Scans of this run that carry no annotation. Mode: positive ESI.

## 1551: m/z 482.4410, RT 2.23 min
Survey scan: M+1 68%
mass/charge;Rel. Int. (%)
60.085;11
60.902;6
64.987;6
85.029;48
113.136;6
133.090;6
144.117;6
369.308;11
428.408;11
482.438;100

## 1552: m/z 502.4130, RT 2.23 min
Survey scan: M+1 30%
mass/charge;Rel. Int. (%)
60.082;8
67.056;4
71.088;4
79.056;4
81.072;4
85.033;19
91.054;4
93.074;4
482.435;8
502.408;100

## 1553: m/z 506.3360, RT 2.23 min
mass/charge;Rel. Int. (%)
85.034;14
89.066;27
95.083;14
101.063;14
109.105;14
133.087;41
145.092;41
177.116;27
489.318;27
502.408;100

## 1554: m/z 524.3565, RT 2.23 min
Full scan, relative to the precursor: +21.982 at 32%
mass/charge;Rel. Int. (%)
86.099;13
136.070;6
159.075;6
184.077;100
199.081;6
203.005;6
211.792;6
276.214;6
292.046;6
303.830;6

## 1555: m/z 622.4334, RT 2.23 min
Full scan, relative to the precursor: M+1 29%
mass/charge;Rel. Int. (%)
86.096;2
104.109;2
125.003;2
184.079;100
185.081;2
220.065;2
229.046;2
269.254;2
524.485;4
574.628;4

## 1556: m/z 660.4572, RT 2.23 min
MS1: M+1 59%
mass/charge;Rel. Int. (%)
86.100;11
87.058;32
125.127;11
184.075;100
382.286;21
467.379;21
495.374;21
519.470;52
622.452;32
660.451;52

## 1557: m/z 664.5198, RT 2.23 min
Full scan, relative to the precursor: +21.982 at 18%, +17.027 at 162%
mass/charge;Rel. Int. (%)
86.101;2
184.077;100
495.361;2
519.466;2
522.485;2
523.481;4
552.351;4
608.426;7
660.447;4
664.517;33

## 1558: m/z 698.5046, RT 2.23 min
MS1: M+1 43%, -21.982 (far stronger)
mass/charge;Rel. Int. (%)
86.097;7
146.992;7
184.085;32
369.146;5
493.446;12
515.422;11
552.364;5
639.417;32
664.510;18
698.502;100

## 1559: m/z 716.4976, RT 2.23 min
mass/charge;Rel. Int. (%)
162.964;3
184.081;9
462.313;1
574.527;1
575.528;100
639.420;1
657.410;17
698.506;5
700.532;2
716.490;34

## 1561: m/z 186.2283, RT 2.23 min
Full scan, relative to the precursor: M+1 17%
mass/charge;Rel. Int. (%)
41.039;67
43.053;67
55.018;33
57.072;100
60.085;33
67.042;33
71.090;67
78.957;33
171.108;67
186.227;67

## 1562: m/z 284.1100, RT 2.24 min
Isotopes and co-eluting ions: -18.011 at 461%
mass/charge;Rel. Int. (%)
45.036;3
57.074;3
60.082;3
70.064;3
73.030;5
81.072;3
94.041;3
119.039;5
136.067;100
211.085;10

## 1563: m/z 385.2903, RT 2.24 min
mass/charge;Rel. Int. (%)
41.041;40
67.055;100
77.037;60
79.058;60
91.056;100
93.078;80
105.072;80
119.088;80
147.120;60
284.348;60

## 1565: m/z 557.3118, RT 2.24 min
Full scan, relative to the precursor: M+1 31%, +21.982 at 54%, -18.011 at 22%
mass/charge;Rel. Int. (%)
81.074;8
85.033;8
95.089;8
147.122;12
155.015;12
293.241;16
311.244;16
368.339;12
385.287;100
428.391;20

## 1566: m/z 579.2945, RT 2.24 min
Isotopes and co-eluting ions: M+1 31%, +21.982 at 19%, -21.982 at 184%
mass/charge;Rel. Int. (%)
40.965;10
119.087;5
131.090;5
159.100;5
176.996;10
184.079;21
195.012;100
385.296;37
407.278;21
579.297;68

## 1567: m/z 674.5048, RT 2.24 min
mass/charge;Rel. Int. (%)
73.084;3
81.117;3
155.049;3
177.120;3
184.081;100
195.010;3
407.266;5
533.477;20
615.411;8
674.506;50

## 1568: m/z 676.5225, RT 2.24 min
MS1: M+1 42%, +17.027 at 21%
mass/charge;Rel. Int. (%)
86.099;1
184.079;100
535.492;3
676.523;38

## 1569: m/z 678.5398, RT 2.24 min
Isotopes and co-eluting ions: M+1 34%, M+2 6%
mass/charge;Rel. Int. (%)
184.081;100
678.538;43

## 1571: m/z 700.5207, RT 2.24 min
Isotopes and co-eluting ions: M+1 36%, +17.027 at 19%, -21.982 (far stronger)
mass/charge;Rel. Int. (%)
86.096;5
146.986;8
184.085;2
495.474;2
517.441;7
547.500;37
641.437;24
688.514;1
698.350;1
700.513;100

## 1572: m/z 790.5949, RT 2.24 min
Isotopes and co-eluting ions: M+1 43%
mass/charge;Rel. Int. (%)
146.984;5
184.083;78
495.468;5
517.460;8
641.441;35
649.550;22
700.513;99
756.595;15
772.578;20
790.600;100

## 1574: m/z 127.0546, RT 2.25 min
mass/charge;Rel. Int. (%)
41.035;43
42.035;43
47.988;100
55.032;50
60.058;50
68.038;50
81.046;50
85.051;50
109.083;50
110.024;50

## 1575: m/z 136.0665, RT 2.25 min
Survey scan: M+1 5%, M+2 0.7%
mass/charge;Rel. Int. (%)
65.016;7
67.030;7
82.040;4
91.057;2
92.026;17
94.041;11
109.014;3
119.039;100
136.065;43

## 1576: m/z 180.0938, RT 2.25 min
mass/charge;Rel. Int. (%)
45.035;46
61.011;25
92.024;33
97.994;99
107.054;33
110.039;75
119.039;100
135.033;41
136.069;33
180.093;33

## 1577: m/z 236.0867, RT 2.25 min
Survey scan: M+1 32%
mass/charge;Rel. Int. (%)
45.033;20
70.064;20
84.047;20
96.048;40
101.091;20
102.905;20
110.073;60
136.065;100
148.121;40
190.051;40

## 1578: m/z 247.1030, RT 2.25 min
mass/charge;Rel. Int. (%)
41.040;10
53.070;5
77.091;5
79.981;5
81.069;10
85.016;5
98.984;5
102.039;5
130.071;10
136.069;100

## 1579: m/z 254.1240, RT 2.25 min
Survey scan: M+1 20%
mass/charge;Rel. Int. (%)
57.072;3
61.030;3
73.032;10
74.023;3
77.030;3
83.087;3
109.068;3
136.064;100
137.075;13
138.074;10

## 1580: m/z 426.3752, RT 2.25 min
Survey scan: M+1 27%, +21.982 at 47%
mass/charge;Rel. Int. (%)
57.071;5
60.080;18
85.029;100
95.093;5
144.107;7
265.261;7
269.180;7
283.200;7
367.301;17
426.380;96

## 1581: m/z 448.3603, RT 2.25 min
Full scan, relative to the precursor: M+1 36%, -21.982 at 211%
mass/charge;Rel. Int. (%)
60.084;12
67.054;8
79.053;8
85.030;49
93.072;8
95.085;8
107.086;8
157.062;8
426.371;19
448.360;100

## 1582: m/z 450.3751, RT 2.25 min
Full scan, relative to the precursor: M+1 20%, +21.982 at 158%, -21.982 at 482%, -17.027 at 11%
mass/charge;Rel. Int. (%)
60.078;13
80.934;6
81.072;25
85.030;25
95.089;25
103.044;13
109.103;13
157.053;13
448.357;32
450.371;100

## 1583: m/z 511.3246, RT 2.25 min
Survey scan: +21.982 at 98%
mass/charge;Rel. Int. (%)
49.978;4
65.053;4
69.074;4
81.072;7
85.031;7
95.092;7
265.266;7
339.301;100
450.371;11
508.865;7

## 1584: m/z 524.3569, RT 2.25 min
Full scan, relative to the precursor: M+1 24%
mass/charge;Rel. Int. (%)
177.820;6
184.083;100
186.194;6
199.113;6
222.813;6
223.991;6
230.109;6
254.197;12
265.266;6
339.306;30

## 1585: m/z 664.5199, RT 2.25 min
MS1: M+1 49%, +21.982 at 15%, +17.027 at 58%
mass/charge;Rel. Int. (%)
86.097;5
133.087;4
184.081;100
342.680;4
521.458;4
522.508;4
523.482;16
552.361;5
608.423;9
664.517;25

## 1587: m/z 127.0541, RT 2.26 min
mass/charge;Rel. Int. (%)
41.995;86
43.033;86
56.056;100
57.045;100
68.028;100
81.046;100
82.041;100
85.051;100
109.089;100
127.056;100

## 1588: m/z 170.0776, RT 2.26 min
mass/charge;Rel. Int. (%)
44.050;12
70.067;12
92.051;16
93.062;20
96.045;12
116.054;20
134.063;44
143.061;27
153.050;16
170.077;100

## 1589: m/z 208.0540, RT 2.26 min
mass/charge;Rel. Int. (%)
56.050;13
58.999;7
61.012;100
76.028;7
80.050;7
86.992;10
114.042;17
178.128;13
192.146;13
193.150;47

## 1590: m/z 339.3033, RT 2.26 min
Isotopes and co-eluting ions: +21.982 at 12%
mass/charge;Rel. Int. (%)
55.056;40
57.071;40
61.013;40
69.073;66
81.076;40
83.086;66
97.105;40
104.053;53
120.084;100
208.174;53

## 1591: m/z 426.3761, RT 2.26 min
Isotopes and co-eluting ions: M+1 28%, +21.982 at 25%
mass/charge;Rel. Int. (%)
60.084;12
85.032;100
111.119;4
135.121;4
144.110;5
265.266;6
283.198;6
297.214;5
367.294;8
426.375;92

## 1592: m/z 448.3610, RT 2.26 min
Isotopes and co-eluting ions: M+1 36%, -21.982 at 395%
mass/charge;Rel. Int. (%)
60.083;18
67.053;9
69.071;9
81.069;14
85.032;64
93.072;9
95.088;14
107.084;9
426.375;81
448.363;100

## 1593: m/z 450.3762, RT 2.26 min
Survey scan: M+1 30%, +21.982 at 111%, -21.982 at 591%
mass/charge;Rel. Int. (%)
40.006;10
60.081;10
69.076;10
73.064;10
85.032;49
93.073;19
157.061;19
391.297;19
448.351;19
450.380;100

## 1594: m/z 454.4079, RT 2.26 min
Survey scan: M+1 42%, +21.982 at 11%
mass/charge;Rel. Int. (%)
43.991;4
60.082;14
85.030;100
111.094;4
144.104;7
157.057;7
269.183;7
297.221;11
395.347;7
450.362;7

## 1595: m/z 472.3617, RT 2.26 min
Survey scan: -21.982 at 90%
mass/charge;Rel. Int. (%)
49.033;20
60.082;80
67.059;20
77.036;20
85.035;60
95.089;40
107.090;40
147.083;40
169.107;40
454.407;100

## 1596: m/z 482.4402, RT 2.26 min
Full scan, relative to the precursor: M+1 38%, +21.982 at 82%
mass/charge;Rel. Int. (%)
40.038;3
60.082;9
85.026;22
97.103;6
310.330;6
311.232;6
321.329;6
423.376;6
472.358;19
482.435;100

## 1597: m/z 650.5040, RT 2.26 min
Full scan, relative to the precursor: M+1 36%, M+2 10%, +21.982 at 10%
mass/charge;Rel. Int. (%)
86.098;2
125.003;2
184.077;100
185.082;1
468.325;1
482.435;4
650.507;25

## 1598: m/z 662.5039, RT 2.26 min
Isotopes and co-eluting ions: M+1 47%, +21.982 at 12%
mass/charge;Rel. Int. (%)
45.965;1
70.048;1
86.095;3
89.059;1
95.089;1
121.941;1
184.081;22
521.474;100
650.514;17
662.505;6

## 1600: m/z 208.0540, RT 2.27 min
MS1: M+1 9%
mass/charge;Rel. Int. (%)
41.969;4
56.052;11
58.998;11
61.012;100
82.066;8
86.997;11
114.039;28
178.131;8
192.148;19
193.154;34

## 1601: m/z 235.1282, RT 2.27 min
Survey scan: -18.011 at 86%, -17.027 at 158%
mass/charge;Rel. Int. (%)
55.054;13
57.072;13
61.010;13
70.067;33
82.054;48
83.060;13
110.076;100
136.072;26
208.180;20
235.127;50

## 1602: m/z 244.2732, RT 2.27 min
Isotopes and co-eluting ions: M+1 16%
mass/charge;Rel. Int. (%)
44.051;35
55.056;26
57.070;26
67.055;26
71.090;43
83.091;26
85.103;26
130.069;100
144.087;35
244.276;54

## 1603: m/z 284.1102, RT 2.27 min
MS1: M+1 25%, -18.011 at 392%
mass/charge;Rel. Int. (%)
44.053;6
71.087;6
103.042;6
136.065;100
137.051;12
138.055;12
152.038;6
192.056;6
209.071;6
211.082;6

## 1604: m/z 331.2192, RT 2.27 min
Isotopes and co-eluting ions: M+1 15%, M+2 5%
mass/charge;Rel. Int. (%)
81.072;9
97.012;23
98.985;12
132.014;12
210.192;100
251.155;28
268.183;81
285.216;10
286.195;31
314.194;28

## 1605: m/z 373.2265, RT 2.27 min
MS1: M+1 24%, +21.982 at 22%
mass/charge;Rel. Int. (%)
70.064;46
83.083;30
97.017;30
107.086;30
123.062;46
210.190;100
251.162;46
268.190;91
286.204;46
314.187;46

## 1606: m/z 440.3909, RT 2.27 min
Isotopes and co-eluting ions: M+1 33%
mass/charge;Rel. Int. (%)
60.085;40
71.068;20
85.033;80
128.067;20
133.990;20
139.120;40
211.196;40
279.278;40
327.159;40
440.388;100

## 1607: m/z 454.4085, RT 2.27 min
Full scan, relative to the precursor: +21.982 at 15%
mass/charge;Rel. Int. (%)
60.081;18
85.032;85
120.080;7
255.164;11
275.279;7
293.304;7
297.214;7
395.339;11
440.388;11
454.413;100

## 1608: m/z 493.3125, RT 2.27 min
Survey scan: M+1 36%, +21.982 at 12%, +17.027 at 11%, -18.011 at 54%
mass/charge;Rel. Int. (%)
41.907;7
69.077;7
95.088;13
155.019;27
265.259;20
329.160;13
339.304;100
355.152;13
454.422;27
475.288;13

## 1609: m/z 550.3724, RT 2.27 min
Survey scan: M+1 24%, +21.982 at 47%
mass/charge;Rel. Int. (%)
133.095;5
163.097;5
177.118;5
184.079;100
207.078;5
361.285;8
457.230;5
475.334;5
494.243;5
533.361;5

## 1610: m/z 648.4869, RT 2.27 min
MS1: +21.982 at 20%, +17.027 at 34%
mass/charge;Rel. Int. (%)
86.096;4
100.113;4
124.986;4
133.840;4
141.981;4
157.182;4
162.896;4
184.079;100
507.449;11
550.646;8

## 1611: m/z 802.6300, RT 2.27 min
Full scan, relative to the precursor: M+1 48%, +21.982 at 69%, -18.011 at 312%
mass/charge;Rel. Int. (%)
115.038;6
184.083;39
185.061;6
217.878;12
634.750;12
648.458;17
743.479;12
744.522;12
784.594;80
802.624;100

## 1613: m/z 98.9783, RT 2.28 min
mass/charge;Rel. Int. (%)
41.026;8
42.039;8
43.018;24
52.004;8
54.033;32
54.988;32
56.967;32
71.063;24
81.048;100
82.034;16

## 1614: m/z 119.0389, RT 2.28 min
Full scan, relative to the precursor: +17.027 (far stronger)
mass/charge;Rel. Int. (%)
41.040;15
42.035;23
43.020;30
44.015;8
46.909;8
47.990;8
54.036;15
56.052;8
59.050;100
60.049;15

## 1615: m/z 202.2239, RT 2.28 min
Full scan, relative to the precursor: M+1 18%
mass/charge;Rel. Int. (%)
42.037;33
43.057;100
44.050;33
57.069;67
59.049;33
62.057;33
63.891;33
73.042;33
76.025;33
81.073;67

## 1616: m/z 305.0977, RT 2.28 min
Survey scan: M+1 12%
mass/charge;Rel. Int. (%)
110.088;6
114.125;6
142.071;6
146.057;6
151.015;6
156.085;6
159.029;100
169.059;6
186.058;6
201.908;6

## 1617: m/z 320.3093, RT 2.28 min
mass/charge;Rel. Int. (%)
55.060;17
58.069;33
66.001;17
91.054;50
99.018;17
103.047;17
105.101;17
130.071;33
159.034;66
228.242;100

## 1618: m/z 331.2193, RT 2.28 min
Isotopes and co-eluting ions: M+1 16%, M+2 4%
mass/charge;Rel. Int. (%)
81.070;10
95.088;10
97.016;11
137.048;8
210.192;100
251.157;28
268.183;74
285.214;8
286.195;39
314.189;17

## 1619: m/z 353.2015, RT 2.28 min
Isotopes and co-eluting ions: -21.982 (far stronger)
mass/charge;Rel. Int. (%)
69.071;9
76.024;9
93.074;9
97.013;13
137.048;9
210.192;80
268.183;48
275.214;100
286.195;13
314.197;18

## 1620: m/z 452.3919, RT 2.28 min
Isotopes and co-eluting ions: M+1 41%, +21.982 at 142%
mass/charge;Rel. Int. (%)
43.981;9
85.029;28
92.912;9
97.098;9
116.065;9
120.086;100
121.865;9
176.119;18
275.223;28
452.396;46

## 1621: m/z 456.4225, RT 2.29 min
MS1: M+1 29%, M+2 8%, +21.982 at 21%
mass/charge;Rel. Int. (%)
60.083;13
83.865;13
85.030;32
111.121;13
136.061;6
144.104;13
163.054;6
178.873;6
397.359;13
456.422;100

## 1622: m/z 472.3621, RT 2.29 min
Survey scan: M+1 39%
mass/charge;Rel. Int. (%)
60.082;12
67.060;6
79.056;6
81.072;6
85.029;51
109.102;9
119.087;9
144.107;9
456.443;12
472.367;100

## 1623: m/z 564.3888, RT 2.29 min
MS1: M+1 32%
mass/charge;Rel. Int. (%)
45.032;6
56.909;6
60.084;6
85.029;12
89.051;6
133.087;12
184.081;100
472.370;31
546.561;12
564.387;19

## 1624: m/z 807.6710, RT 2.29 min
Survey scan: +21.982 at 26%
mass/charge;Rel. Int. (%)
104.111;3
164.032;3
183.144;3
184.079;100
185.089;3
197.801;3
202.869;3
220.812;3
235.151;3
251.897;3

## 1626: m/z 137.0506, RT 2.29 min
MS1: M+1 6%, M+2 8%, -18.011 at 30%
mass/charge;Rel. Int. (%)
55.032;16
65.013;16
67.032;16
82.044;16
92.028;16
93.031;16
94.068;40
110.041;77
119.039;71
120.043;100

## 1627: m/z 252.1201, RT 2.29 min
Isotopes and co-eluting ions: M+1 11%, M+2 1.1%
mass/charge;Rel. Int. (%)
71.049;1
73.028;2
99.046;3
117.057;3
119.036;2
136.067;100

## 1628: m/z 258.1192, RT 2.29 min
mass/charge;Rel. Int. (%)
57.034;5
69.039;3
70.068;3
73.032;3
98.979;5
104.108;5
108.058;5
119.039;7
126.071;39
136.065;100

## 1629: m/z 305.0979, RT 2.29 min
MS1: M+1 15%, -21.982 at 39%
mass/charge;Rel. Int. (%)
67.056;7
85.103;7
98.961;7
101.063;14
108.057;7
111.053;7
126.071;21
149.137;14
159.032;100
286.197;14

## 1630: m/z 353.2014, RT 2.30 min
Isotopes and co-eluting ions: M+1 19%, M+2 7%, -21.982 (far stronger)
mass/charge;Rel. Int. (%)
85.034;4
120.084;4
125.077;4
136.044;4
145.085;4
146.911;4
159.034;4
215.123;9
275.216;100
291.123;9

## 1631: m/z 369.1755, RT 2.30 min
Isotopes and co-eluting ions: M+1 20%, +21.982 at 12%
mass/charge;Rel. Int. (%)
72.074;25
83.062;25
95.085;25
139.060;25
173.183;25
225.099;25
235.231;25
245.279;25
275.223;100
327.060;50

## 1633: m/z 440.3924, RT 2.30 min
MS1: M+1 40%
mass/charge;Rel. Int. (%)
57.072;6
60.082;19
66.019;6
69.070;6
85.030;100
261.275;13
279.278;13
369.319;19
381.309;19
428.385;44

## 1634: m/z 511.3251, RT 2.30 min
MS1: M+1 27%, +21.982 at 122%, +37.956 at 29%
mass/charge;Rel. Int. (%)
69.071;3
97.107;3
121.111;3
135.121;3
149.137;3
155.012;4
173.027;3
265.261;4
339.299;100
440.391;4

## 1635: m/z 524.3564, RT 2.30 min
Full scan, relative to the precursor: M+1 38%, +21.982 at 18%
mass/charge;Rel. Int. (%)
42.951;3
84.083;7
86.098;3
98.990;3
136.065;3
184.079;100
265.261;7
291.022;7
339.309;45
411.395;7

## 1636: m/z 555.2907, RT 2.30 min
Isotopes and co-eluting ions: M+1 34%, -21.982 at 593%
mass/charge;Rel. Int. (%)
103.047;6
118.903;6
133.088;6
184.085;11
195.008;11
198.981;28
379.180;11
414.282;11
524.348;11
555.292;100

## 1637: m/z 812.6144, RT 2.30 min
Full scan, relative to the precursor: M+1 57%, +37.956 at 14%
mass/charge;Rel. Int. (%)
184.085;34
185.078;11
203.190;22
361.285;100
452.327;34
502.318;56
555.292;34
671.609;34
727.556;34
754.568;45

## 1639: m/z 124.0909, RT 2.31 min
mass/charge;Rel. Int. (%)
42.035;100
43.035;3
78.017;3
79.040;13
80.051;7
81.057;19
83.001;3
95.063;3
101.012;3
118.139;3

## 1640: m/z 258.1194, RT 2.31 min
mass/charge;Rel. Int. (%)
57.036;7
67.059;7
70.067;7
71.012;7
84.058;7
87.047;7
98.978;7
108.056;13
110.038;10
126.071;100

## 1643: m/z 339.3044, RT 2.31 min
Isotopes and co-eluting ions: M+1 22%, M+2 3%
mass/charge;Rel. Int. (%)
55.055;52
57.034;58
67.058;22
69.073;100
81.072;48
83.087;45
95.086;92
97.105;42
109.106;39
339.306;28

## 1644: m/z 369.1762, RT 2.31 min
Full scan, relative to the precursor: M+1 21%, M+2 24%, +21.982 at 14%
mass/charge;Rel. Int. (%)
47.034;33
69.076;33
81.070;33
99.940;33
107.076;33
121.111;33
155.932;33
156.072;33
279.186;100
291.188;67

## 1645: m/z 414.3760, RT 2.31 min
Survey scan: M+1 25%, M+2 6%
mass/charge;Rel. Int. (%)
57.075;5
60.083;8
71.088;5
85.030;100
95.092;5
144.105;8
253.266;5
271.269;5
279.097;5
355.294;19

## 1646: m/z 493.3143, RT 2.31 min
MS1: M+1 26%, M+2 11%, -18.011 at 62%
mass/charge;Rel. Int. (%)
98.989;22
155.015;29
198.794;15
211.047;15
229.057;15
247.248;15
339.301;100
355.292;29
414.371;36
475.294;22

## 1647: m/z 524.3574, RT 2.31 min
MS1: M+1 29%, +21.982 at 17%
mass/charge;Rel. Int. (%)
44.958;2
81.072;5
86.101;2
124.923;2
166.179;2
184.083;100
185.847;2
216.130;2
411.375;7
524.354;14

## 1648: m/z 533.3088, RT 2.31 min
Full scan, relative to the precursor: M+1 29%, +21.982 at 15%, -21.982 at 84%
mass/charge;Rel. Int. (%)
55.055;2
143.017;4
149.137;6
177.002;4
184.068;6
195.010;100
269.056;4
339.301;69
379.303;4
441.256;4

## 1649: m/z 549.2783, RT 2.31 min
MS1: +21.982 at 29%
mass/charge;Rel. Int. (%)
137.054;15
172.040;15
184.075;45
185.074;30
195.010;76
210.988;45
339.309;30
457.212;100
493.253;60
533.303;60

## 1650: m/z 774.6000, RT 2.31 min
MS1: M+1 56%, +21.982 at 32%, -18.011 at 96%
mass/charge;Rel. Int. (%)
184.079;100
185.082;3
185.930;3
211.149;3
221.092;7
342.259;13
457.227;10
549.268;7
756.596;47
774.596;100

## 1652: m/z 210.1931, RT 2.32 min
mass/charge;Rel. Int. (%)
55.960;67
57.061;33
59.054;67
61.008;33
63.007;67
68.053;67
87.043;67
88.079;67
123.016;100
150.062;67

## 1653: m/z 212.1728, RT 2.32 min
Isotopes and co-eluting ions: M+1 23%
mass/charge;Rel. Int. (%)
45.035;50
55.056;100
56.967;50
57.073;100
59.050;100
62.927;50
83.085;100
105.072;100
110.064;100
170.080;100

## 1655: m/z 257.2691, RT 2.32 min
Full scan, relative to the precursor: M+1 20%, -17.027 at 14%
mass/charge;Rel. Int. (%)
44.047;13
62.062;27
71.088;40
89.076;27
100.040;27
125.076;27
149.130;27
230.261;54
239.096;27
257.265;100

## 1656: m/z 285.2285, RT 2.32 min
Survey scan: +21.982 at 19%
mass/charge;Rel. Int. (%)
42.034;50
67.056;50
110.073;50
136.060;50
137.070;50
210.198;50
212.124;50
222.193;50
253.074;75
268.107;100

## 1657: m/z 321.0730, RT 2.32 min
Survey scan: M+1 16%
mass/charge;Rel. Int. (%)
71.067;100
86.047;100
103.930;100
109.102;100
130.071;100
130.876;100
135.070;100
136.062;100
137.049;100
159.103;100

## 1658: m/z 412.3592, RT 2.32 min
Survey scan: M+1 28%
mass/charge;Rel. Int. (%)
60.081;11
85.031;100
86.097;11
132.871;11
135.103;11
144.093;11
175.182;11
246.109;11
353.287;21
412.356;69

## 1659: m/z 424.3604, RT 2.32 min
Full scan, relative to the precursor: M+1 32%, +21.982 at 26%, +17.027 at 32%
mass/charge;Rel. Int. (%)
50.920;8
58.019;8
60.085;17
70.932;8
79.053;8
83.086;8
85.034;100
95.088;17
144.112;17
424.363;78

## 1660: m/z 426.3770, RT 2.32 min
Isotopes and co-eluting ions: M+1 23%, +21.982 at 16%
mass/charge;Rel. Int. (%)
60.082;17
69.071;2
85.031;100
95.089;3
139.115;2
144.107;3
265.268;3
297.211;3
367.299;6
426.374;83

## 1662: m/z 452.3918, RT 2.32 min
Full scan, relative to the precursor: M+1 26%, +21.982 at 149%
mass/charge;Rel. Int. (%)
55.054;10
60.083;20
85.029;56
86.099;10
120.083;24
136.065;20
267.286;10
369.314;15
428.391;75
452.390;100

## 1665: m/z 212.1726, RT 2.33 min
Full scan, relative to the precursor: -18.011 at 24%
mass/charge;Rel. Int. (%)
48.950;50
56.968;50
61.911;50
65.041;50
77.041;50
81.074;50
89.065;100
94.065;100
122.068;100
131.964;100

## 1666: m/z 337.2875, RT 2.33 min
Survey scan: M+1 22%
mass/charge;Rel. Int. (%)
55.056;20
67.055;40
78.987;40
81.073;40
83.090;40
107.094;40
135.123;40
136.065;40
154.095;40
182.090;100

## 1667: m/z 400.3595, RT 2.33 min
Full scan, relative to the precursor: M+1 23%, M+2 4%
mass/charge;Rel. Int. (%)
57.069;3
60.082;15
71.087;1
83.091;1
85.030;100
144.107;6
239.248;9
257.252;2
341.279;10
400.356;42

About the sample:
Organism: Homo sapiens
MS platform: ABI Sciex 6600 TripleTOF
This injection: strain: MCF-7; material: breast cancer cells; genotype: wild type; chromatography: Reversed phase; ACQUITY UPLC BEH Amide (100 x 2.1mm,1.7um)
Data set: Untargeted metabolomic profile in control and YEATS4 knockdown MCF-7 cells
